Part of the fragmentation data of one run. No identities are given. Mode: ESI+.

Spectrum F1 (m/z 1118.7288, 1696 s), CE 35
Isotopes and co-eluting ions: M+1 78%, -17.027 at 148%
> (615.3038 25)
> (765.3439 9)
> (837.7150 13)
> (957.1442 24)
> (960.6647 35)
> (988.3746 13)
> (1032.8564 100)
> (1100.7832 43)

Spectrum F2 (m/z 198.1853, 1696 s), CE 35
> (67.0753 18)
> (69.0282 56)
> (83.0283 100)
> (85.1156 10)
> (86.0943 21)
> (93.1252 46)
> (95.0813 53)
> (96.0429 10)
> (97.1230 92)
> (100.1299 37)
> (107.1113 62)
> (109.1011 9)
> (111.1428 30)
> (121.0901 49)
> (124.1566 8)
> (125.1243 26)
> (135.1670 9)
> (138.1280 8)
> (141.9789 9)
> (156.1611 16)
> (163.1256 18)
> (181.2186 6)

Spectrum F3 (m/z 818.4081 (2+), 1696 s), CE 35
> (455.2694 5)
> (642.3110 5)
> (665.9958 19)
> (679.9565 51)
> (687.6853 5)
> (722.9600 5)
> (728.0186 5)
> (736.5058 75)
> (744.4818 19)
> (777.7841 38)
> (778.4048 20)
> (786.6077 100)
> (800.9140 15)
> (801.8975 6)
> (808.3480 6)
> (994.4163 12)
> (1065.3647 14)
> (1066.3293 6)
> (1164.4620 37)
> (1165.6382 19)
> (1221.4482 13)
> (1222.5319 8)

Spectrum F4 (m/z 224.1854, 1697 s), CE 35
> (151.9463 6)
> (160.1448 4)
> (161.0344 8)
> (178.2198 7)
> (183.0313 67)
> (189.1434 10)
> (192.8955 5)
> (196.1293 9)
> (196.9963 10)
> (207.2582 71)
> (208.1017 100)
> (210.1100 10)
> (215.0771 15)

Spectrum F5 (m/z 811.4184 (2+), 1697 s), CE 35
> (666.2647 13)
> (667.0472 5)
> (680.2250 52)
> (680.9518 12)
> (722.8045 12)
> (728.1523 7)
> (736.7736 100)
> (737.5674 34)
> (788.5319 21)
> (793.7033 8)
> (1065.3955 4)
> (1066.4329 7)
> (1164.4653 7)
> (1165.4954 19)
> (1166.4963 5)
> (1222.5447 8)

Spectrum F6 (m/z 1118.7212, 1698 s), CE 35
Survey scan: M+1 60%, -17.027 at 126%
> (893.0366 48)
> (1086.4552 100)

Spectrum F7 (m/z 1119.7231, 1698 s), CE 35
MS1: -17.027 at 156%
> (448.3184 6)
> (643.1897 21)
> (778.5704 10)
> (887.6769 10)
> (941.3755 19)
> (957.5555 26)
> (1016.4487 28)
> (1052.8754 32)
> (1059.3450 43)
> (1101.4698 100)

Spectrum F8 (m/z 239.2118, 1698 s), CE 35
> (70.9836 4)
> (91.0233 15)
> (94.9961 9)
> (124.9727 5)
> (129.0714 10)
> (133.0272 23)
> (139.0497 5)
> (169.1694 8)
> (177.0418 8)
> (178.9775 11)
> (194.0934 15)
> (195.0587 21)
> (197.8913 7)
> (203.2410 20)
> (207.2397 13)
> (208.1651 35)
> (217.2461 8)
> (221.1281 100)
> (222.2841 11)
> (225.8586 6)
> (227.2878 9)

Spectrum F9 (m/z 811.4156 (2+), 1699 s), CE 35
> (666.2166 14)
> (680.1757 39)
> (680.9935 12)
> (722.8214 8)
> (727.9957 5)
> (737.0031 100)
> (788.5242 18)
> (793.7095 12)
> (802.1887 4)
> (1066.4969 5)
> (1164.4773 6)
> (1165.4773 16)
> (1166.6132 6)
> (1222.4871 5)

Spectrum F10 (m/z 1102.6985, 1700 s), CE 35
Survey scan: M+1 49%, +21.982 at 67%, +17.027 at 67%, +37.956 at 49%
> (339.2393 7)
> (485.2630 22)
> (486.2730 23)
> (487.2436 4)
> (607.0551 6)
> (608.2300 8)
> (647.3331 18)
> (648.2949 36)
> (665.2581 72)
> (666.2682 100)
> (745.6899 4)
> (834.4924 5)
> (860.4031 4)
> (892.2888 8)
> (893.3561 17)
> (971.0540 4)
> (989.4170 7)
> (1044.3459 23)
> (1074.1541 4)
> (1084.5576 53)

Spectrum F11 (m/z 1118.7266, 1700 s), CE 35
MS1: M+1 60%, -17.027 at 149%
> (679.5004 20)
> (829.3010 34)
> (1100.6184 100)

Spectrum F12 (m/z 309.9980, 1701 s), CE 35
> (177.0127 7)
> (202.0575 9)
> (203.9877 17)
> (208.0913 5)
> (209.0598 4)
> (243.9821 29)
> (245.1946 7)
> (246.0606 53)
> (247.1417 8)
> (267.8972 36)
> (281.9713 100)

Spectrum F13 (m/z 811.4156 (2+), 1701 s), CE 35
> (666.3615 17)
> (680.2474 55)
> (680.9836 18)
> (722.8507 11)
> (723.5388 6)
> (728.0639 7)
> (736.7443 100)
> (737.5968 28)
> (788.5533 28)
> (793.7376 13)
> (794.6568 5)
> (1065.2783 4)
> (1066.4913 9)
> (1164.4575 11)
> (1165.5303 20)
> (1166.5424 6)
> (1222.4626 10)
> (1223.4419 4)

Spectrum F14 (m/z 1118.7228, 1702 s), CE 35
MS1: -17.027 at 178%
> (352.9008 46)
> (568.1620 52)
> (918.4552 52)
> (980.2314 46)
> (1077.1792 100)
> (1099.6049 66)

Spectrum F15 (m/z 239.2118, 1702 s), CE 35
> (111.1439 4)
> (124.8645 19)
> (127.1066 6)
> (141.1412 7)
> (153.1400 9)
> (166.1941 5)
> (167.0468 8)
> (182.1542 4)
> (183.0977 15)
> (193.1710 16)
> (194.0981 11)
> (195.0972 20)
> (197.1730 19)
> (197.8615 7)
> (201.0208 5)
> (203.2275 41)
> (204.1615 8)
> (208.2455 50)
> (218.2274 15)
> (221.2022 100)
> (225.9698 8)

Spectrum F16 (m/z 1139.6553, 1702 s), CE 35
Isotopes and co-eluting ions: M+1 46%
> (1081.5320 100)
> (1082.5630 6)
> (1121.5328 35)

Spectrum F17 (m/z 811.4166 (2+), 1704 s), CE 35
> (666.2045 11)
> (666.8544 5)
> (680.2222 46)
> (680.9521 11)
> (723.0436 15)
> (728.0388 7)
> (736.7650 100)
> (737.4569 30)
> (788.3017 19)
> (788.9315 7)
> (793.6500 12)
> (794.4374 4)
> (995.3845 4)
> (1065.3956 5)
> (1066.4684 7)
> (1164.4794 7)
> (1165.5042 19)
> (1166.4664 7)
> (1222.5507 7)

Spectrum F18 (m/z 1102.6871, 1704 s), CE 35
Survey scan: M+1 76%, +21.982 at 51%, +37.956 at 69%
> (339.2663 6)
> (485.2744 16)
> (486.3798 34)
> (514.2308 5)
> (536.2551 4)
> (607.2339 9)
> (608.4473 16)
> (633.5237 5)
> (647.2116 19)
> (648.2349 35)
> (665.2089 69)
> (666.3199 100)
> (746.2410 6)
> (891.6055 7)
> (892.4351 14)
> (893.1426 4)
> (971.5275 10)
> (989.3811 6)
> (1044.2812 25)
> (1074.6675 5)
> (1083.8733 5)
> (1084.5784 42)

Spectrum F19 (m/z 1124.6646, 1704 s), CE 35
> (995.5958 7)
> (1065.7289 43)
> (1066.6205 100)
> (1067.6099 4)
> (1096.6436 5)
> (1105.7617 8)
> (1106.6201 29)

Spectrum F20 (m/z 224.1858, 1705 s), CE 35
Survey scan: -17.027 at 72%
> (183.0210 57)
> (188.0011 7)
> (188.9176 6)
> (195.9971 7)
> (197.0351 5)
> (207.0311 100)
> (208.0931 87)
> (210.1131 4)

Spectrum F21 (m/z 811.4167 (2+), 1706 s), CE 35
> (666.5714 10)
> (671.5271 4)
> (680.2312 40)
> (680.8668 16)
> (722.7402 8)
> (723.5698 7)
> (728.1005 4)
> (736.7265 100)
> (737.4974 30)
> (788.4603 21)
> (793.6556 11)
> (794.4276 5)
> (802.0601 5)
> (995.4844 6)
> (1065.4958 5)
> (1066.4744 7)
> (1164.6279 9)
> (1165.5784 14)
> (1166.6044 4)
> (1222.4656 7)

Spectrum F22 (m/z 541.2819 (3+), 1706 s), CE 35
> (491.3071 13)
> (509.6578 10)
> (736.4826 100)

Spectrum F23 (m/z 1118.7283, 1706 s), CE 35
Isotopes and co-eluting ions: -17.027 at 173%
> (461.3133 39)
> (546.8775 24)
> (680.5956 12)
> (891.9064 19)
> (910.5399 10)
> (1000.3245 23)
> (1081.8394 9)
> (1100.4177 100)

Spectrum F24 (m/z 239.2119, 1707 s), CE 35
> (89.0958 18)
> (112.1197 6)
> (140.8938 5)
> (151.1309 20)
> (162.2124 6)
> (166.0964 5)
> (167.1595 10)
> (173.9921 7)
> (178.1150 6)
> (198.0924 7)
> (202.0450 16)
> (203.2078 36)
> (204.0417 4)
> (209.2168 18)
> (211.0300 13)
> (221.1458 100)
> (222.2324 14)
> (224.1632 10)
> (229.9396 20)

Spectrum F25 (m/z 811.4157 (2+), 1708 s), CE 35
> (666.2641 14)
> (680.3865 68)
> (722.8165 13)
> (728.4654 4)
> (736.7751 100)
> (737.5446 30)
> (788.4954 25)
> (793.2609 4)
> (793.9960 9)
> (1066.5039 8)
> (1164.4722 9)
> (1165.4646 20)
> (1166.5134 5)
> (1222.5773 7)

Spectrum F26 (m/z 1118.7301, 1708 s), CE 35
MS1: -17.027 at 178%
> (313.1357 47)
> (523.7244 35)
> (645.7643 100)
> (851.8824 28)
> (1100.6648 62)

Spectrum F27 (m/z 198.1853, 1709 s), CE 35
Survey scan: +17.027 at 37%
> (66.9812 34)
> (70.9699 26)
> (79.0226 46)
> (81.0688 95)
> (82.0179 6)
> (85.1214 16)
> (91.0972 11)
> (93.0272 91)
> (95.1312 100)
> (98.0847 7)
> (99.0699 5)
> (100.0636 79)
> (102.0625 4)
> (111.0819 62)
> (116.0723 7)
> (125.0783 42)
> (135.1328 21)
> (138.1593 11)
> (139.1136 11)
> (163.1301 19)
> (180.1596 28)
> (181.1555 14)

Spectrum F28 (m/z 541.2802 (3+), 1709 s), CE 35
> (491.3215 12)
> (509.7521 11)
> (525.7310 7)
> (736.5303 100)
> (737.4152 4)

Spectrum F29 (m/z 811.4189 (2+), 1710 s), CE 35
> (666.5217 12)
> (680.2626 37)
> (680.9576 16)
> (722.7684 10)
> (728.1617 5)
> (736.9458 100)
> (788.3366 13)
> (789.0876 7)
> (793.5768 7)
> (802.0229 4)
> (1066.5148 7)
> (1164.5973 5)
> (1165.5012 17)
> (1166.5088 5)
> (1222.5630 6)

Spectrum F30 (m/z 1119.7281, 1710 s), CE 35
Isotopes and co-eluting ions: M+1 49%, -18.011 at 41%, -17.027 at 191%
> (757.5578 78)
> (796.3981 100)
> (935.3060 50)
> (1029.2252 68)

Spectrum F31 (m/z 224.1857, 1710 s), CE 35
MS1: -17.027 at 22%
> (161.0047 4)
> (183.0356 51)
> (188.8715 5)
> (193.1580 6)
> (197.0760 5)
> (198.8684 5)
> (206.1272 11)
> (207.1428 100)
> (208.0691 94)
> (215.1346 13)

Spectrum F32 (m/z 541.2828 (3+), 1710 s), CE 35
> (491.4125 11)
> (497.8654 5)
> (509.6878 8)
> (525.7578 5)
> (680.0148 5)
> (736.5126 100)

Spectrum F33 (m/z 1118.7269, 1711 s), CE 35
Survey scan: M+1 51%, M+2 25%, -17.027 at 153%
> (741.4659 100)
> (1072.2501 39)
> (1100.1125 32)

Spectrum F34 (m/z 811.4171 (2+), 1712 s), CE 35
> (666.1935 14)
> (666.9165 7)
> (680.0023 23)
> (680.6438 51)
> (722.8609 17)
> (728.1964 8)
> (736.7437 100)
> (737.5264 54)
> (788.4836 28)
> (789.3477 5)
> (793.5719 9)
> (794.3001 5)
> (802.0563 4)
> (995.5478 6)
> (1065.4543 6)
> (1066.5453 10)
> (1164.4636 12)
> (1165.5175 26)
> (1166.5223 7)
> (1222.5376 7)
> (1223.5494 5)

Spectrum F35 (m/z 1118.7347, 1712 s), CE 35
> (591.6332 28)
> (609.6505 12)
> (634.4608 20)
> (673.8316 100)
> (732.0641 29)
> (764.6133 72)
> (1000.3317 37)
> (1027.3855 57)
> (1043.8054 27)

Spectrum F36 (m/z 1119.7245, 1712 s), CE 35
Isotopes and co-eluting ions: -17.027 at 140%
> (665.6083 12)
> (919.4408 16)
> (957.4652 100)
> (1031.0137 12)
> (1035.8743 24)
> (1038.4774 57)
> (1087.8542 90)

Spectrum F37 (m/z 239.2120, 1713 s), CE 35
> (119.0455 9)
> (133.0633 90)
> (161.0825 6)
> (165.0272 12)
> (165.9823 21)
> (168.9292 11)
> (175.1715 11)
> (177.2124 8)
> (179.1311 33)
> (192.1005 14)
> (197.1969 17)
> (198.1427 8)
> (202.1692 8)
> (203.2347 27)
> (204.0120 13)
> (207.1695 11)
> (208.1073 49)
> (221.2329 100)
> (222.2344 10)
> (222.8576 17)
> (230.2490 9)
> (236.9955 9)

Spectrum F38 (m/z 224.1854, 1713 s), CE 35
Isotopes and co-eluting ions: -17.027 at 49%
> (182.9855 51)
> (189.0280 6)
> (195.9623 8)
> (197.0106 8)
> (206.2344 15)
> (207.0746 100)
> (208.0321 80)
> (210.0970 5)

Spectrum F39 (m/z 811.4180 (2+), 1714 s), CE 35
> (666.4106 17)
> (680.2332 41)
> (680.9971 16)
> (722.7614 8)
> (723.3642 5)
> (728.0330 7)
> (736.7944 100)
> (737.5158 33)
> (788.5041 20)
> (793.6343 11)
> (801.9363 5)
> (1066.5481 6)
> (1164.4702 8)
> (1165.5096 17)
> (1166.5496 7)
> (1222.4814 7)

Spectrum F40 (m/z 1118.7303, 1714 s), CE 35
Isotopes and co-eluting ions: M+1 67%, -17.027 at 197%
> (608.6100 22)
> (704.5037 19)
> (746.6188 20)
> (813.7478 39)
> (942.2969 43)
> (946.5238 29)
> (956.3849 52)
> (1020.3308 85)
> (1072.2014 49)
> (1086.6289 29)
> (1100.3269 100)
> (1101.9901 64)

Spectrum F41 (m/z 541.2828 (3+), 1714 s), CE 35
> (491.3931 11)
> (509.7229 10)
> (525.7368 5)
> (680.0656 4)
> (736.5451 100)

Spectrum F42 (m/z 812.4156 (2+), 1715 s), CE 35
> (666.6707 6)
> (667.3826 11)
> (680.5085 38)
> (681.4221 43)
> (723.1137 7)
> (723.9569 13)
> (728.9482 6)
> (737.0004 49)
> (737.8351 100)
> (738.5969 19)
> (788.8831 6)
> (789.5607 23)
> (794.2670 6)
> (794.9539 10)
> (803.0625 7)
> (1066.4977 4)
> (1067.4009 7)
> (1165.5038 10)
> (1166.5109 16)
> (1167.5332 14)
> (1222.6140 5)
> (1224.5862 7)

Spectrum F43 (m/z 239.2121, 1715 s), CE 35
> (122.8911 8)
> (131.1025 15)
> (132.9663 38)
> (147.0662 10)
> (151.1675 11)
> (152.9838 12)
> (155.1468 11)
> (163.2134 12)
> (173.0463 5)
> (176.2215 10)
> (179.0720 7)
> (196.2150 5)
> (197.1837 7)
> (198.0251 13)
> (203.1326 14)
> (204.0487 18)
> (206.1858 5)
> (208.1706 60)
> (211.2364 15)
> (212.0862 6)
> (221.1871 100)
> (229.9058 10)

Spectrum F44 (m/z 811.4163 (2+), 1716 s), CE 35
> (666.2717 11)
> (667.0051 4)
> (680.2160 43)
> (680.9238 14)
> (723.0234 15)
> (736.9109 100)
> (737.9300 5)
> (788.3316 13)
> (789.0233 7)
> (1066.5605 7)
> (1164.4852 4)
> (1165.4945 13)
> (1166.5427 5)
> (1222.5392 7)

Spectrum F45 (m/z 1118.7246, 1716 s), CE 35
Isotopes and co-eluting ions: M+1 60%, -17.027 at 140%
> (371.8919 15)
> (609.1942 16)
> (761.9571 19)
> (816.6755 35)
> (942.0204 100)
> (956.3737 60)
> (986.0923 27)
> (1016.3330 40)
> (1018.4792 27)
> (1068.0850 86)
> (1082.6292 97)

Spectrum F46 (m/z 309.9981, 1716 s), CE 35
> (177.0442 7)
> (202.0623 9)
> (204.0608 18)
> (208.0726 5)
> (209.0913 4)
> (244.1277 29)
> (245.0693 4)
> (246.0291 56)
> (247.0814 8)
> (268.0014 37)
> (281.9898 100)

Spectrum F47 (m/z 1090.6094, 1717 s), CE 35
> (461.7565 17)
> (638.4331 21)
> (711.0121 38)
> (713.3470 36)
> (722.2095 100)
> (746.1573 33)
> (753.0221 21)
> (767.1415 82)
> (778.1104 21)
> (785.7081 40)
> (786.4872 84)
> (908.0315 17)
> (942.2249 37)
> (943.2159 43)
> (956.4070 46)
> (1006.2737 22)
> (1014.5889 21)
> (1029.7853 25)
> (1037.6671 58)
> (1038.4891 33)
> (1049.6367 18)
> (1050.4431 74)

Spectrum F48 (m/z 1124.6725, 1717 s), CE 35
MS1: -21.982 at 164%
> (995.5463 7)
> (1065.7303 38)
> (1066.6451 100)
> (1096.6711 5)
> (1105.6891 9)
> (1106.6096 26)

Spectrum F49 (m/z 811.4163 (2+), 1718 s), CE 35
> (666.2600 11)
> (679.9246 18)
> (680.5651 49)
> (722.8494 15)
> (727.9755 7)
> (736.7495 100)
> (737.5495 30)
> (788.3262 14)
> (788.9940 8)
> (793.3438 7)
> (794.1026 10)
> (1065.5262 5)
> (1066.5029 8)
> (1164.5559 9)
> (1165.5287 19)
> (1166.5707 5)
> (1222.5336 9)

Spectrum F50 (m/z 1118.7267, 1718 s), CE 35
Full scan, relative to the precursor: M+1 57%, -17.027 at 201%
> (610.2295 35)
> (736.5124 29)
> (762.1490 9)
> (1100.6686 66)
> (1101.3258 100)

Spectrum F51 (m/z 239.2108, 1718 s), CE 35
> (88.0540 16)
> (90.8733 5)
> (108.9587 6)
> (133.0034 51)
> (138.9948 13)
> (142.0312 7)
> (155.0375 19)
> (163.0645 11)
> (165.1566 5)
> (167.1256 6)
> (179.0900 33)
> (193.1252 22)
> (197.1786 14)
> (198.2038 23)
> (201.9362 19)
> (203.2188 81)
> (204.0043 28)
> (207.0517 15)
> (208.1582 100)
> (211.1584 14)
> (216.9923 27)
> (225.2273 22)

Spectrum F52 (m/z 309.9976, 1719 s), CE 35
> (177.0186 6)
> (202.0864 8)
> (204.0408 17)
> (208.0335 4)
> (209.1612 6)
> (244.0894 27)
> (245.2012 5)
> (246.0749 56)
> (247.1667 7)
> (267.9250 37)
> (282.0255 100)

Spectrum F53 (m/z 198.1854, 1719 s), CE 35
> (67.0358 20)
> (79.0582 26)
> (81.1068 40)
> (83.0670 100)
> (85.0978 6)
> (93.0898 34)
> (100.1049 33)
> (107.0836 57)
> (110.0890 6)
> (111.0947 33)
> (114.0582 41)
> (123.0877 8)
> (124.1055 7)
> (135.1639 18)
> (139.1351 14)
> (180.1666 21)

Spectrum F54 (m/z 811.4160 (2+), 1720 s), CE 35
> (666.1936 13)
> (666.9608 4)
> (680.2323 41)
> (681.0057 11)
> (722.9107 15)
> (736.8777 100)
> (737.8604 7)
> (788.4362 16)
> (793.7038 8)
> (802.1224 4)
> (1065.5775 4)
> (1066.4509 6)
> (1164.5692 8)
> (1165.5239 17)
> (1166.4822 4)
> (1222.4597 5)

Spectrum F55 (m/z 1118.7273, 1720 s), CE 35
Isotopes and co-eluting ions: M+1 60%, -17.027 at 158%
> (784.4151 57)
> (815.5182 36)
> (858.5524 100)
> (938.1362 50)
> (1026.3269 61)

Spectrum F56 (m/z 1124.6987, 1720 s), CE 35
> (995.6583 6)
> (1065.7463 12)
> (1066.6260 100)
> (1067.6387 4)
> (1106.5828 28)

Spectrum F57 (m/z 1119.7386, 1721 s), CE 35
> (571.2457 75)
> (771.3979 54)
> (779.6627 67)
> (784.4831 28)
> (810.4020 24)
> (839.5078 11)
> (847.1974 40)
> (871.1078 90)
> (940.3427 35)
> (956.3243 88)
> (957.7103 28)
> (1003.3743 38)
> (1025.3018 63)
> (1101.2300 100)

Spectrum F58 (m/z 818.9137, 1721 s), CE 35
> (472.2648 7)
> (571.3213 7)
> (665.7933 8)
> (666.4538 7)
> (679.8007 24)
> (680.4775 26)
> (722.6412 14)
> (727.7327 4)
> (736.2781 39)
> (737.1063 30)
> (744.5370 16)
> (778.0443 45)
> (779.0314 5)
> (786.6104 100)
> (787.4293 10)
> (800.7550 11)
> (801.3861 10)
> (802.0711 6)
> (808.3651 5)

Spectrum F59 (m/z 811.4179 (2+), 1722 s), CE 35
> (666.2884 11)
> (680.2543 42)
> (680.9794 11)
> (722.9605 12)
> (736.4826 19)
> (737.1674 100)
> (788.4767 17)
> (793.6783 8)
> (1066.4425 5)
> (1164.5460 6)
> (1165.5280 17)
> (1166.4552 5)
> (1222.4347 6)

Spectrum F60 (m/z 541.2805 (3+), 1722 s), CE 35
> (491.3248 13)
> (509.6883 8)
> (525.5777 6)
> (736.4932 100)

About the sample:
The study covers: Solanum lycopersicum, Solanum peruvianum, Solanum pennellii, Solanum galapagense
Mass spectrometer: LTQ-FT (Thermo Fisher Scientific)
Sample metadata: cultivar: LA1777; organism: Solanum habrochaites; tissue: fruit
Study: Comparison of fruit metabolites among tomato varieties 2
